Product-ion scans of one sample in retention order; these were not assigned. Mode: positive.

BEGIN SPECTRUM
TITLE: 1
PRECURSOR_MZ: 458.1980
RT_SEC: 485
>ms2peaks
81.069	0.100
89.063	0.104
105.038	0.188
113.048	0.100
133.080	0.117
134.100	0.104
140.107	0.104
151.075	0.100
167.114	0.142
170.154	0.183
203.070	0.154
215.140	0.183
220.225	0.137
243.113	0.133
244.151	0.104
245.154	0.112
260.042	0.108
265.145	0.208
268.146	0.142
273.162	0.108
277.238	0.137
280.145	0.108
282.145	0.137
290.200	0.142
294.046	0.129
320.322	0.171
326.252	0.125
332.264	0.146
363.188	0.108
375.077	0.196
387.071	0.104
397.306	0.238
405.227	0.117
413.169	0.100
438.177	0.137
458.200	1.000
END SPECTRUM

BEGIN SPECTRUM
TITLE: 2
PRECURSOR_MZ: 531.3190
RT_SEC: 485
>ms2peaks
96.046	0.250
139.076	0.375
189.055	0.307
206.044	0.250
207.001	0.432
234.043	0.239
235.094	0.523
235.136	0.239
239.129	0.273
247.065	0.284
268.081	0.375
269.120	0.489
278.062	0.318
310.115	0.239
315.202	0.352
321.130	0.443
321.177	0.273
325.126	0.307
335.169	0.375
355.162	0.318
361.108	0.364
373.236	0.284
379.149	0.386
387.176	0.273
405.112	0.284
406.170	0.580
411.204	0.852
417.682	0.250
426.107	0.330
469.308	0.659
471.234	0.352
471.295	0.307
473.308	0.523
488.257	0.262
491.258	1.000
491.300	0.250
END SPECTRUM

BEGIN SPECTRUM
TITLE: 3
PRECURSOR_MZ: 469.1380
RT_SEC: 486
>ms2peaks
77.043	0.082
117.054	0.046
186.095	0.052
190.913	0.045
237.020	0.041
250.099	0.046
281.093	0.043
283.154	0.045
347.119	0.076
347.169	0.134
387.160	0.120
387.173	0.108
388.156	0.081
393.695	0.081
411.200	1.000
411.215	0.354
412.197	0.144
412.215	0.098
END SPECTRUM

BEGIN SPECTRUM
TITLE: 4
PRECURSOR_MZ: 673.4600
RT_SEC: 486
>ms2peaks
99.042	0.449
99.055	0.536
117.090	0.986
118.097	0.333
125.100	0.304
145.079	0.348
151.098	0.406
207.063	0.638
243.031	0.319
259.035	0.304
271.133	0.377
309.110	0.348
323.159	0.464
340.158	0.362
344.986	0.348
357.168	0.290
380.299	0.435
411.194	0.464
432.687	0.362
435.242	0.290
446.656	0.319
457.485	0.391
460.684	0.348
466.146	0.290
516.251	0.319
516.803	0.449
530.818	1.000
547.948	0.348
551.887	0.551
563.382	0.464
585.289	0.493
586.836	0.319
587.998	0.304
599.319	0.348
634.262	0.304
656.407	0.333
END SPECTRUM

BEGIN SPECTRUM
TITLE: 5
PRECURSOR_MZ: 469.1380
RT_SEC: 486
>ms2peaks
80.956	0.060
121.100	0.041
141.095	0.049
193.130	0.045
247.117	0.063
269.260	0.044
273.163	0.045
283.182	0.058
288.132	0.045
321.101	0.042
347.153	0.118
349.127	0.058
365.238	0.092
387.156	1.000
388.162	0.112
388.188	0.053
397.672	0.050
409.179	0.062
409.207	0.042
410.267	0.042
411.136	0.045
411.200	0.690
411.217	0.182
412.196	0.185
412.217	0.084
428.190	0.041
433.244	0.042
448.268	0.042
END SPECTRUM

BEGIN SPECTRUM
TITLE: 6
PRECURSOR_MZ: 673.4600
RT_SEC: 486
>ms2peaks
59.052	0.322
81.074	0.496
117.089	0.183
117.097	0.244
145.100	0.217
163.071	0.174
273.227	0.191
284.971	0.287
325.220	0.174
342.179	0.600
355.126	0.183
368.254	0.174
410.043	0.330
427.146	0.261
441.760	0.183
445.125	0.339
473.234	0.217
473.864	0.174
484.292	0.183
484.946	1.000
491.381	0.183
492.766	0.348
503.243	0.209
511.242	0.322
517.776	0.478
541.447	0.183
547.283	0.174
571.331	0.183
598.214	0.330
605.318	0.287
610.146	0.209
629.337	0.217
633.249	0.357
645.881	0.722
650.311	0.409
652.951	0.183
END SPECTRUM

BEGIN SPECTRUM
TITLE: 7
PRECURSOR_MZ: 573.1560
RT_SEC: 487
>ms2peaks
171.073	0.192
191.068	0.165
192.095	0.184
207.065	0.149
209.124	0.106
209.140	0.086
219.148	0.094
229.051	1.000
265.109	0.196
312.157	0.102
339.244	0.090
354.189	0.098
362.157	0.122
364.153	0.094
365.156	0.122
367.108	0.086
370.989	0.106
375.149	0.274
385.184	0.125
389.178	0.114
397.106	0.094
399.195	0.090
425.245	0.290
438.242	0.114
439.702	0.125
441.257	0.086
445.163	0.086
451.129	0.118
485.234	0.118
509.286	0.125
528.253	0.090
534.337	0.149
540.763	0.133
542.293	0.098
551.260	0.118
556.255	0.090
END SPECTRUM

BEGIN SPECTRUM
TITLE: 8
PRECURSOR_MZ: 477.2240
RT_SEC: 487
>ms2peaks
109.056	0.570
119.088	0.304
141.053	0.304
147.048	0.595
177.120	0.456
183.038	0.304
183.063	0.443
197.138	0.354
207.091	0.494
235.102	0.443
237.151	0.443
263.132	0.367
273.168	0.367
279.122	0.304
282.288	0.380
295.147	0.304
300.728	0.760
302.223	0.304
305.177	0.506
323.174	0.367
333.217	0.450
335.179	0.342
361.781	0.367
389.263	0.367
389.314	0.392
399.175	0.430
416.290	1.000
419.241	0.494
431.216	0.316
435.452	0.418
436.174	0.506
437.214	0.671
448.232	0.316
459.254	0.407
459.268	0.556
469.235	0.316
END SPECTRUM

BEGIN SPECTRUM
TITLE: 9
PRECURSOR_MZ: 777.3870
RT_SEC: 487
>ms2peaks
117.092	0.031
121.065	0.041
147.106	0.028
158.118	0.028
293.206	0.028
354.101	0.030
405.266	0.030
411.262	0.028
412.202	0.028
424.942	0.028
452.192	0.034
465.230	0.064
488.696	0.034
536.641	0.028
575.135	0.028
595.271	0.028
604.241	0.030
631.340	0.078
646.301	0.072
654.894	0.042
670.335	0.030
677.278	0.031
695.975	0.079
706.111	0.028
717.232	0.034
735.400	0.058
744.905	0.027
760.455	0.025
764.351	0.028
777.384	1.000
END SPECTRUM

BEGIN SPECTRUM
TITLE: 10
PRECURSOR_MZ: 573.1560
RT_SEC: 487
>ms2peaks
89.064	0.168
149.026	0.282
227.090	0.160
229.041	0.999
229.050	1.000
260.077	0.282
261.071	0.183
265.114	0.366
265.707	0.176
277.094	0.168
287.122	0.168
367.108	0.160
376.154	0.229
382.180	0.198
389.209	0.313
391.105	0.297
391.194	0.297
397.144	0.176
413.195	0.206
421.014	0.183
461.217	0.275
480.228	0.176
482.222	0.252
499.209	0.236
527.347	0.229
528.087	0.183
534.339	0.168
544.272	0.328
565.782	0.183
571.162	0.183
END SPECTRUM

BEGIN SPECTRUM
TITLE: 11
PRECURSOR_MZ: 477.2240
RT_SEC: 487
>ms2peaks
99.044	0.691
99.051	0.632
113.073	0.397
146.986	0.382
186.091	0.412
190.073	0.382
208.074	0.412
235.063	0.368
250.179	1.000
262.107	0.471
265.139	0.500
272.123	0.426
277.175	0.883
280.032	0.412
280.197	0.368
283.028	0.382
286.094	0.706
297.173	0.412
310.673	0.515
316.672	0.412
337.178	0.439
348.948	0.500
349.117	0.426
359.116	0.397
367.130	0.500
374.681	0.426
387.194	0.397
396.293	0.632
415.238	0.485
421.019	0.867
421.198	0.382
426.242	0.544
438.148	0.456
459.246	0.544
459.264	0.838
477.224	0.782
END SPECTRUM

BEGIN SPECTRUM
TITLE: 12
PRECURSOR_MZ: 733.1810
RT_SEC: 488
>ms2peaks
110.145	0.006
117.086	0.018
117.097	0.013
175.137	0.019
207.070	0.016
249.105	0.013
265.106	0.040
273.069	0.009
293.200	0.006
363.150	0.006
401.157	0.007
407.298	0.017
429.098	0.006
469.343	0.009
471.175	0.010
475.189	0.022
492.214	0.007
493.069	0.011
510.116	0.006
520.584	0.006
556.345	0.009
611.272	0.007
627.383	0.007
633.142	0.010
638.859	0.008
645.305	0.007
664.242	0.007
674.366	0.007
693.371	0.006
693.403	0.006
703.687	0.023
712.984	0.007
721.639	0.011
733.191	1.000
END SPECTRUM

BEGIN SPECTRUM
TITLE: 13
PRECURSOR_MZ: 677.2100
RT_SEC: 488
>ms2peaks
149.026	0.125
207.064	0.054
247.103	0.053
265.109	1.000
265.122	0.188
266.110	0.091
266.122	0.091
614.874	0.060
638.003	0.042
659.277	0.045
END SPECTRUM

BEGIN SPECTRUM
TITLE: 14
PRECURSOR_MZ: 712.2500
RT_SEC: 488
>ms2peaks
207.069	0.218
265.109	1.000
266.114	0.140
471.175	0.061
END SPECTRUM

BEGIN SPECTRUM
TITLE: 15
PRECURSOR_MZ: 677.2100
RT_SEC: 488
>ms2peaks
81.074	0.049
149.024	0.117
149.030	0.056
207.066	0.328
265.108	1.000
266.111	0.051
270.120	0.046
396.323	0.047
471.161	0.042
589.346	0.076
626.358	0.052
648.675	0.048
END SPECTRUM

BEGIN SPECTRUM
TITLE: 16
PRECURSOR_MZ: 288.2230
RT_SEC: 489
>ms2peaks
81.073	0.069
88.075	0.701
93.068	0.095
93.078	0.126
95.086	0.129
106.088	1.000
107.088	0.181
115.081	0.158
117.079	0.112
119.081	0.075
129.001	0.057
138.131	0.135
148.047	0.095
171.085	0.057
173.081	0.103
173.135	0.069
175.150	0.115
177.093	0.075
186.133	0.066
187.013	0.080
187.118	0.072
197.127	0.060
202.161	0.066
205.152	0.063
215.063	0.060
226.211	0.057
227.127	0.072
227.199	0.464
227.213	0.132
227.220	0.057
229.118	0.063
245.130	0.121
245.202	0.129
253.172	0.060
259.060	0.060
270.239	0.109
END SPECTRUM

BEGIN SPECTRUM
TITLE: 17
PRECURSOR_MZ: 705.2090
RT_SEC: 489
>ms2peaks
143.142	0.186
148.077	0.186
195.123	0.163
221.127	0.178
237.114	0.201
287.235	0.295
298.179	0.178
307.018	0.225
325.160	0.171
387.242	0.473
391.163	0.209
418.138	0.163
433.213	0.256
440.210	0.194
463.159	0.194
508.271	0.155
553.998	0.171
569.066	0.194
575.176	0.163
586.303	0.186
599.439	0.217
609.455	0.155
620.694	0.163
622.946	0.163
646.788	1.000
651.279	0.295
659.979	0.155
665.155	0.155
677.355	0.186
687.924	0.186
688.184	0.232
703.238	0.155
END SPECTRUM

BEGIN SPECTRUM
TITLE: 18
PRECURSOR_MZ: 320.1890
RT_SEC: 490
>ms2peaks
107.067	1.000
109.106	0.177
115.021	0.184
116.052	0.177
117.073	0.177
122.090	0.530
122.097	0.156
123.049	0.276
145.099	0.170
162.137	0.170
165.129	0.170
170.057	0.468
185.103	0.163
193.051	0.248
193.126	0.255
199.083	0.220
204.055	0.156
221.129	0.478
221.139	0.590
230.091	0.198
242.193	0.177
244.134	0.177
252.070	0.198
260.163	0.276
272.152	0.170
274.119	0.652
275.066	0.326
279.092	0.163
279.216	0.177
280.090	0.340
281.145	0.184
303.145	0.241
303.254	0.198
303.294	0.269
312.167	0.177
317.176	0.170
END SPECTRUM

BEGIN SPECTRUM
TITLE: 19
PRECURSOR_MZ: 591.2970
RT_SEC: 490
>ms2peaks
106.037	0.216
123.035	0.206
155.056	1.000
193.060	0.505
206.001	0.247
228.015	0.268
245.044	0.464
253.133	0.247
263.104	0.268
265.105	0.279
278.994	0.268
290.211	0.258
309.159	0.247
317.110	0.258
331.177	0.227
338.205	0.247
350.162	0.216
352.116	0.216
407.239	0.206
461.270	0.330
463.728	0.247
468.956	0.227
471.257	0.247
477.261	0.237
510.993	0.227
546.283	0.351
547.290	0.258
547.916	0.216
569.314	0.289
572.261	0.340
573.308	0.227
589.634	0.402
END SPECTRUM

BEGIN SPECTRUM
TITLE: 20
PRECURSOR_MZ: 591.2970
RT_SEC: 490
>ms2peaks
97.053	0.195
157.091	0.305
173.003	0.178
203.046	0.212
235.104	0.339
237.148	1.000
239.114	0.195
297.131	0.169
307.152	0.169
319.202	0.263
355.181	0.178
356.198	0.263
367.175	0.237
382.697	0.212
394.278	0.398
424.158	0.169
441.234	0.178
447.253	0.178
475.262	0.212
491.273	0.441
498.281	0.178
503.292	0.203
507.302	0.297
529.353	0.195
533.245	0.169
533.268	0.195
537.294	0.254
539.580	0.195
541.766	0.246
551.242	0.237
575.294	0.195
577.283	0.186
END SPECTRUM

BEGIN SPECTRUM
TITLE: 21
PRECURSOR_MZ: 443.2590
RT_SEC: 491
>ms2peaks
95.093	0.262
98.021	0.215
117.058	0.168
133.033	0.161
137.107	0.195
138.061	0.161
149.032	0.215
149.130	0.161
150.097	0.289
151.084	0.289
156.067	0.860
184.012	0.168
189.052	0.267
189.063	0.774
189.143	0.537
233.124	0.248
236.139	0.477
239.093	0.248
249.148	0.269
263.203	0.161
269.186	0.181
271.138	0.201
289.864	0.161
298.117	0.168
301.174	0.222
327.144	0.195
327.203	0.222
355.234	0.161
362.158	0.168
366.683	0.329
373.225	0.161
385.209	0.618
402.252	0.625
403.107	0.161
403.150	0.302
443.263	1.000
END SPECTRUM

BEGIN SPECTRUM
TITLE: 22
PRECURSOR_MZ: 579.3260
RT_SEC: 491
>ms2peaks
123.117	0.517
165.094	0.448
186.094	0.603
188.107	0.535
213.123	0.431
222.103	0.517
293.143	0.414
311.154	0.466
321.208	0.431
323.157	0.414
339.259	0.431
355.162	0.586
359.918	0.828
365.184	0.431
369.210	1.000
374.289	0.707
380.188	0.466
385.065	0.414
411.200	0.569
413.129	0.569
417.209	0.535
431.153	0.414
441.040	0.483
451.244	0.431
451.284	0.517
463.225	0.431
467.190	0.517
495.097	0.673
520.323	0.431
521.316	0.794
525.285	0.517
539.306	0.466
547.803	0.586
562.361	0.586
END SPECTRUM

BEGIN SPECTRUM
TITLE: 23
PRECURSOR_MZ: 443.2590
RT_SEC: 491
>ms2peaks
70.072	0.244
105.068	0.310
121.098	0.244
133.031	0.338
149.021	0.372
150.096	0.536
155.084	0.235
156.068	1.000
156.075	0.764
163.061	0.301
169.125	0.291
177.055	0.235
179.093	0.338
189.053	0.705
189.082	0.235
193.079	0.291
207.065	0.414
235.149	0.291
236.128	0.404
249.147	0.282
273.123	0.301
281.195	0.761
288.077	0.602
302.143	0.254
327.141	0.244
347.226	0.320
356.226	0.291
361.098	0.320
362.161	0.244
367.147	0.254
367.772	0.254
398.005	0.254
407.348	0.282
425.292	0.376
426.284	0.291
443.255	0.942
END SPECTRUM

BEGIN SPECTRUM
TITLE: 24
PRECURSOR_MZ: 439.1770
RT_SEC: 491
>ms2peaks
119.091	0.400
135.123	0.745
153.088	0.436
165.166	0.436
179.137	0.509
184.077	0.418
185.132	0.673
192.070	0.436
197.080	0.454
213.030	0.745
215.120	0.946
223.045	0.382
227.057	0.436
238.997	0.509
241.073	0.546
250.121	0.454
253.254	0.582
255.163	0.418
263.094	0.491
269.184	0.400
298.162	0.600
323.198	0.436
327.143	0.418
337.082	0.454
339.134	0.491
342.881	0.491
348.149	1.000
351.206	0.782
352.369	0.527
357.029	0.400
358.190	0.582
365.155	0.436
367.186	0.473
392.258	0.909
399.202	0.418
399.234	0.527
END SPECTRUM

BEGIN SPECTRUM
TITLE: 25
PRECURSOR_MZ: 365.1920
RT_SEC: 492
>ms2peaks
82.945	0.263
105.039	0.850
115.080	0.383
125.098	0.311
131.092	0.347
151.981	0.263
157.048	0.515
159.118	0.263
167.077	0.395
171.103	0.287
179.074	0.311
180.042	0.335
195.116	0.287
207.111	0.395
209.143	0.347
210.149	0.455
221.079	0.323
224.112	0.323
225.099	0.263
237.119	0.359
239.139	0.287
260.109	0.323
266.081	0.383
266.252	0.263
277.155	0.369
279.124	0.263
283.122	0.323
304.233	0.563
305.071	0.491
305.196	0.335
307.151	0.299
319.189	0.610
324.152	0.610
329.277	0.311
347.222	0.467
365.197	1.000
END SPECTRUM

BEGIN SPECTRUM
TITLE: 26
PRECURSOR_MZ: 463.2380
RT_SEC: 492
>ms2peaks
114.067	0.064
123.081	0.068
152.113	0.068
159.012	1.000
160.019	0.103
169.055	0.070
177.029	0.070
189.052	0.051
194.155	0.074
209.128	0.098
249.056	0.064
251.128	0.076
252.109	0.055
253.110	0.070
265.118	0.166
266.122	0.059
277.189	0.066
279.077	0.086
281.145	0.111
297.080	0.172
317.231	0.064
333.210	0.059
358.138	0.088
361.295	0.051
363.169	0.162
375.298	0.059
377.157	0.096
388.259	0.064
391.220	0.064
402.317	0.053
419.288	0.070
419.319	0.072
422.204	0.051
423.202	0.156
445.307	0.053
463.244	0.185
END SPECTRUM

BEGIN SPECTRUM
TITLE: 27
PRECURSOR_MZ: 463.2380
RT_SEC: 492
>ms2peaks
67.055	0.042
159.015	1.000
160.021	0.073
177.026	0.206
179.154	0.063
181.108	0.065
209.122	0.057
234.110	0.049
237.122	0.076
238.139	0.054
251.122	0.067
276.155	0.044
279.072	0.136
295.086	0.041
297.071	0.046
297.085	0.301
315.211	0.041
340.798	0.054
343.091	0.044
347.232	0.041
369.231	0.062
385.244	0.050
387.284	0.050
401.318	0.044
403.251	0.120
405.231	0.109
418.162	0.046
423.203	0.237
445.295	0.083
446.230	0.075
END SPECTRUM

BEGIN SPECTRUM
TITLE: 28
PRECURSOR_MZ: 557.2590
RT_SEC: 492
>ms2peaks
117.090	0.068
121.065	0.065
129.061	0.085
157.129	0.068
161.081	0.068
176.156	0.068
215.139	0.113
223.027	0.092
223.144	0.075
227.092	0.068
256.903	0.072
261.128	0.061
264.039	0.106
339.161	0.068
340.165	0.072
346.128	0.072
346.990	0.120
395.157	0.072
401.196	0.072
430.200	0.065
431.209	0.096
432.211	0.075
434.266	0.068
470.221	0.065
472.253	0.123
500.189	0.068
511.321	0.079
512.734	0.065
513.276	0.068
513.378	0.075
528.226	0.065
530.280	0.096
538.235	0.061
541.020	0.068
548.243	0.068
557.261	1.000
END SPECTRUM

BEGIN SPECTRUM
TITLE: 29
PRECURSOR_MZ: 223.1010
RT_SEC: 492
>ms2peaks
85.953	0.098
91.055	0.477
92.055	0.144
93.070	0.446
93.076	0.135
97.966	0.178
97.971	0.125
97.976	0.106
98.976	0.110
105.056	0.113
105.069	0.302
105.076	0.120
106.078	0.098
107.086	1.000
115.052	0.110
117.068	0.486
117.079	0.223
119.082	0.141
121.067	0.113
121.105	0.128
125.070	0.171
127.053	0.119
129.073	0.287
130.079	0.089
135.121	0.383
136.124	0.131
143.086	0.153
145.093	0.135
145.100	0.370
145.109	0.119
149.105	0.122
163.106	0.243
163.116	0.528
164.115	0.147
165.068	0.131
221.096	0.086
END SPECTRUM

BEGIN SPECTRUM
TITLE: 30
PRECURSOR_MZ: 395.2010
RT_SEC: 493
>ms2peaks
91.058	0.350
95.050	0.412
103.057	0.350
103.064	0.313
105.036	0.450
117.072	0.537
143.061	1.000
164.071	0.492
164.077	0.327
166.129	0.313
171.075	0.775
173.039	0.313
175.114	0.338
205.036	0.463
205.101	0.575
205.111	0.313
206.116	0.699
208.139	0.388
239.098	0.975
253.147	0.338
257.192	0.513
265.149	0.325
266.062	0.313
268.146	0.313
273.158	0.788
277.127	0.525
291.165	0.313
292.269	0.338
313.231	0.575
319.150	0.313
323.088	0.713
335.224	0.338
336.166	0.313
355.017	0.313
355.231	0.412
395.195	0.550
END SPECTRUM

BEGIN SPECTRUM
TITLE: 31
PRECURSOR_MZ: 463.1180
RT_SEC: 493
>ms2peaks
136.085	0.055
159.013	1.000
163.079	0.055
175.003	0.062
177.014	0.075
177.030	0.078
199.065	0.057
210.082	0.042
241.090	0.047
249.871	0.075
252.162	0.048
253.116	0.042
277.164	0.048
279.071	0.052
297.081	0.098
297.091	0.087
303.203	0.042
318.142	0.047
319.173	0.088
336.192	0.040
337.216	0.082
351.201	0.040
361.172	0.042
375.257	0.080
375.299	0.050
378.261	0.043
381.169	0.053
395.231	0.062
403.216	0.087
417.278	0.047
422.196	0.040
427.259	0.077
444.012	0.053
445.257	0.123
END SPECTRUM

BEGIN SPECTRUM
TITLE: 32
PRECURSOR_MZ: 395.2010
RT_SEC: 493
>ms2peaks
81.076	0.348
88.017	0.184
93.078	0.425
121.067	1.000
131.091	0.241
135.039	0.184
135.122	0.340
140.109	0.156
149.100	0.177
192.087	0.334
194.112	0.234
195.146	0.234
199.084	0.489
201.085	0.170
211.071	0.262
247.152	0.206
265.047	0.177
268.013	0.199
275.155	0.211
277.145	0.184
300.245	0.277
307.166	0.262
307.185	0.213
308.202	0.255
310.133	0.262
320.223	0.177
324.248	0.617
335.168	0.546
336.176	0.291
337.155	0.241
340.299	0.184
355.241	0.184
360.199	0.262
367.196	0.270
367.284	0.199
378.711	0.234
END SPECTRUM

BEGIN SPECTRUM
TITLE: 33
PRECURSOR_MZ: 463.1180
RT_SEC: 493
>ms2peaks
93.072	0.071
99.013	0.071
116.073	0.107
127.076	0.115
147.091	0.080
159.009	0.259
159.015	1.000
177.037	0.198
177.090	0.071
185.049	0.222
202.092	0.130
206.126	0.086
220.171	0.071
261.183	0.136
265.048	0.074
279.127	0.098
280.001	0.139
293.099	0.071
297.081	0.391
321.172	0.077
333.090	0.071
347.219	0.077
359.199	0.095
363.263	0.166
375.212	0.071
381.112	0.071
386.245	0.080
387.148	0.083
403.208	0.086
405.154	0.074
405.294	0.098
417.238	0.110
417.267	0.115
422.223	0.083
423.195	0.095
446.121	0.071
END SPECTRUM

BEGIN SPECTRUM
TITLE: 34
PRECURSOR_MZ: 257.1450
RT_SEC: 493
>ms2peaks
70.075	0.045
79.057	0.046
81.070	0.082
82.076	0.070
85.069	0.045
91.056	0.088
93.073	0.078
95.083	0.190
95.090	0.395
105.064	0.089
105.069	0.044
105.076	0.066
107.083	0.082
107.090	0.085
109.062	0.067
109.071	0.048
109.097	0.054
109.105	0.246
119.084	0.068
119.089	0.073
121.109	0.088
123.080	0.048
123.084	0.099
124.090	0.053
136.123	0.060
137.133	1.000
138.141	0.080
147.118	0.366
147.126	0.143
155.088	0.046
165.128	0.732
165.137	0.328
166.133	0.090
175.108	0.051
216.123	0.045
241.110	0.047
END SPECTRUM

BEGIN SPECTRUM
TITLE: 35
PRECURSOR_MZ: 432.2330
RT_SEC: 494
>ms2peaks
73.051	0.296
153.125	0.192
157.070	0.192
160.008	0.209
163.111	0.558
179.110	0.192
192.118	0.357
205.111	0.192
207.150	0.261
219.165	0.192
245.136	0.218
249.153	0.192
251.126	0.363
251.136	1.000
252.131	0.680
255.165	0.418
258.194	0.209
265.148	0.192
269.212	0.227
271.204	0.209
277.098	0.288
289.171	0.209
305.181	0.227
305.214	0.253
319.142	0.192
346.184	0.357
348.180	0.227
350.207	0.392
373.227	0.227
379.184	0.288
403.262	0.427
410.241	0.253
414.232	0.296
414.246	0.568
415.173	0.209
415.248	0.406
END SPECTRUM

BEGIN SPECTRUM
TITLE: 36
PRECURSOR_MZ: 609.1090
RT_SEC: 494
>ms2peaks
202.096	0.215
206.098	0.207
213.099	0.362
223.097	0.310
229.049	0.388
229.062	0.586
251.111	0.259
253.093	0.215
285.128	0.224
321.167	0.241
321.196	0.207
325.169	0.250
376.265	0.215
415.256	0.259
446.961	0.310
447.291	0.345
463.118	0.302
478.183	0.207
493.244	0.362
523.127	0.371
537.345	0.362
538.238	0.207
560.841	1.000
568.856	0.215
569.629	0.474
581.195	0.405
586.330	0.284
603.219	0.215
604.399	0.940
609.116	0.198
END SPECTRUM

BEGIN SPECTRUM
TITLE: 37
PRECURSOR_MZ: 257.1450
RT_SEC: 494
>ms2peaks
79.058	0.047
81.070	0.104
95.089	0.427
105.069	0.049
107.090	0.089
109.101	0.148
119.085	0.107
123.080	0.106
123.117	0.112
123.123	0.056
133.100	0.051
137.132	0.700
138.133	0.064
138.142	0.062
147.118	0.194
165.129	1.000
166.133	0.099
END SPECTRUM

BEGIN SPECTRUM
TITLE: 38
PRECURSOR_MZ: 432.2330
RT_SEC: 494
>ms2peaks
83.048	0.098
121.069	0.080
148.120	0.087
159.118	0.116
161.136	0.109
177.078	0.112
177.126	0.141
179.072	0.091
189.094	0.130
207.130	0.109
209.074	0.156
223.090	0.185
223.136	0.127
223.147	0.207
241.054	0.120
251.130	1.000
252.144	0.152
255.156	0.101
269.174	0.152
278.072	0.091
279.869	0.228
284.817	0.112
297.133	0.094
318.141	0.094
318.216	0.141
319.192	0.087
329.189	0.134
333.127	0.123
339.191	0.101
345.246	0.091
372.182	0.145
375.252	0.098
375.269	0.149
391.128	0.275
401.182	0.087
414.269	0.098
END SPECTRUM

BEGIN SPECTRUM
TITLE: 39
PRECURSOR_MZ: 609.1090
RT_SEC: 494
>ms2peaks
99.082	0.383
130.108	0.533
133.089	0.400
175.075	0.834
195.103	0.383
195.133	0.467
209.081	0.417
243.213	0.467
277.123	0.683
282.220	0.667
311.126	0.367
367.106	0.567
377.210	0.884
380.193	0.400
388.264	0.400
389.238	0.417
411.215	0.433
427.257	1.000
451.970	0.550
475.268	0.400
493.164	0.584
494.241	0.367
528.191	0.483
537.188	0.383
537.344	0.600
542.265	0.783
551.771	0.733
552.281	0.433
558.346	0.417
559.267	0.450
583.322	0.783
587.339	0.450
END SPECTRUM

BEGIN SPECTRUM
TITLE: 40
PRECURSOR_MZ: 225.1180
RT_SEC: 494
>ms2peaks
81.070	0.156
91.055	0.441
91.060	0.121
95.084	0.727
97.934	0.064
98.959	0.122
98.967	0.129
101.947	0.151
101.956	0.069
105.071	0.402
107.084	0.104
109.098	0.193
119.057	0.070
119.087	1.000
120.091	0.166
121.064	0.064
121.101	0.107
123.081	0.375
123.115	0.128
124.900	0.089
124.984	0.067
129.066	0.099
129.076	0.064
137.104	0.250
137.128	0.222
137.137	0.462
142.077	0.208
146.105	0.067
147.117	0.295
151.110	0.097
154.021	0.060
161.028	0.087
165.128	0.659
165.140	0.211
168.098	0.174
208.146	0.092
END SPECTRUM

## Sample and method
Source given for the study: cover crops
Preparation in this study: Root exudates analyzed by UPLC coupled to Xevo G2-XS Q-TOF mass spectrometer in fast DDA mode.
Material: root exudate
Data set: CoverCrop RootExudates LCMS/MS DDA
